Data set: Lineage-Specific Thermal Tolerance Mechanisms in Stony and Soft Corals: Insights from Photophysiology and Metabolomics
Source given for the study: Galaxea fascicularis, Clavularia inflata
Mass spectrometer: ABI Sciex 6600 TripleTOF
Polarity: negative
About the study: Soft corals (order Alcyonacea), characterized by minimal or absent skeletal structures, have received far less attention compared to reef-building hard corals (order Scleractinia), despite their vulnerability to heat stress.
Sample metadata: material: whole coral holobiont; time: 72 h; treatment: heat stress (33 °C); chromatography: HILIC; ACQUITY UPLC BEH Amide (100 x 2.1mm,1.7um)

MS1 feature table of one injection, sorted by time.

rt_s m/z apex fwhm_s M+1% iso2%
7 93.009 9.5e6 4 - -
9 112.015 3.2e6 14 - -
10 93.009 9.1e6 7 - -
13 111.020 1.7e6 15 - -
13 91.030 9.1e6 5 - -
13 99.020 7.9e6 5 - -
13 109.004 5.8e6 27 - -
13 121.004 2.9e6 24 - -
15 117.929 3.0e6 8 - -
17 93.009 9.2e6 17 - -
17 100.999 9.0e6 17 - -
17 99.020 8.2e6 19 - -
17 82.030 3.2e6 4 - -
17 94.981 3.5e6 14 - -
19 850.775 5.7e6 3 - -
19 852.772 5.1e6 3 - -
19 399.918 4.9e6 3 - -
19 584.884 3.8e6 3 - -
19 848.777 3.4e6 3 - -
20 485.190 1.0e7 3 - -
20 642.177 9.9e6 3 - -
20 395.407 9.8e6 3 - -
20 350.904 9.8e6 3 - -
20 397.920 9.7e6 3 - -
20 348.907 9.0e6 3 31 -
20 398.919 9.0e6 3 29 -
20 721.086 8.8e6 3 - -
20 296.086 8.6e6 3 41 -
20 746.839 8.4e6 3 - -
20 397.404 8.3e6 3 - -
20 310.101 8.1e6 3 33 -
20 720.087 7.6e6 3 - -
20 297.084 7.5e6 2 27 -
20 440.059 6.7e6 3 58 -
20 487.187 6.5e6 3 19 -
20 311.100 6.4e6 2 - -
20 403.004 6.2e6 3 - -
20 377.916 6.2e6 3 - -
20 331.681 6.0e6 3 41 -
20 339.088 6.0e6 3 - -
20 114.926 5.9e6 3 - -
20 441.057 5.8e6 3 38 -
20 376.917 5.6e6 3 - -
20 402.005 5.4e6 3 - -
20 644.175 5.0e6 2 - -
20 398.402 4.4e6 3 - -
20 332.347 4.4e6 4 - -
20 640.179 4.3e6 2 - -
20 378.913 4.3e6 3 - -
20 582.888 4.2e6 3 - -
20 340.978 3.9e6 3 - -
20 379.931 3.9e6 3 - -
20 380.941 3.6e6 3 - -
20 421.890 3.6e6 3 - -
20 638.678 3.4e6 3 - -
20 394.409 3.4e6 3 - -
20 347.908 3.3e6 3 - -
20 681.630 3.3e6 3 - -
20 442.056 3.1e6 3 - -
20 378.934 3.1e6 3 - -
20 597.016 2.9e6 3 - -
20 439.060 2.8e6 3 - -
20 682.629 2.8e6 3 - -
20 333.013 2.7e6 3 - -
20 744.842 2.6e6 3 - -
20 381.939 2.5e6 3 - -
20 375.919 2.4e6 3 - -
20 331.016 2.2e6 3 - -
20 116.923 2.2e6 3 - -
20 346.941 2.1e6 3 - -
20 586.882 2.0e6 3 - -
20 756.838 1.6e6 3 - -
20 320.355 1.5e6 4 - -
20 421.072 1.3e6 3 - -
20 430.883 1.3e6 3 - -
21 333.061 8.0e6 3 - -
21 722.085 7.2e6 3 69 40
21 717.587 5.1e6 3 - -
21 332.062 4.7e6 3 - -
21 248.099 4.5e6 3 - -
21 275.062 4.3e6 3 - -
21 680.631 3.3e6 3 - -
21 255.107 3.1e6 3 - -
21 541.128 2.3e6 3 - -
21 423.069 2.1e6 2 - -
21 415.252 2.0e6 3 - -
21 422.070 2.0e6 4 - -
21 333.678 1.6e6 3 - -
21 86.000 1.6e6 3 - -
21 657.662 1.1e6 3 - -
21 649.151 9.5e6 2 - -
21 1000.390 9.3e6 3 - -
21 516.934 8.5e6 2 - -
21 441.005 7.6e6 3 - -
21 712.858 7.5e6 5 17 69
21 439.008 5.4e6 3 - -
21 710.862 5.0e6 4 - -
21 633.156 3.8e6 3 - -
21 996.393 3.8e6 3 - -
21 288.049 3.5e6 3 - -
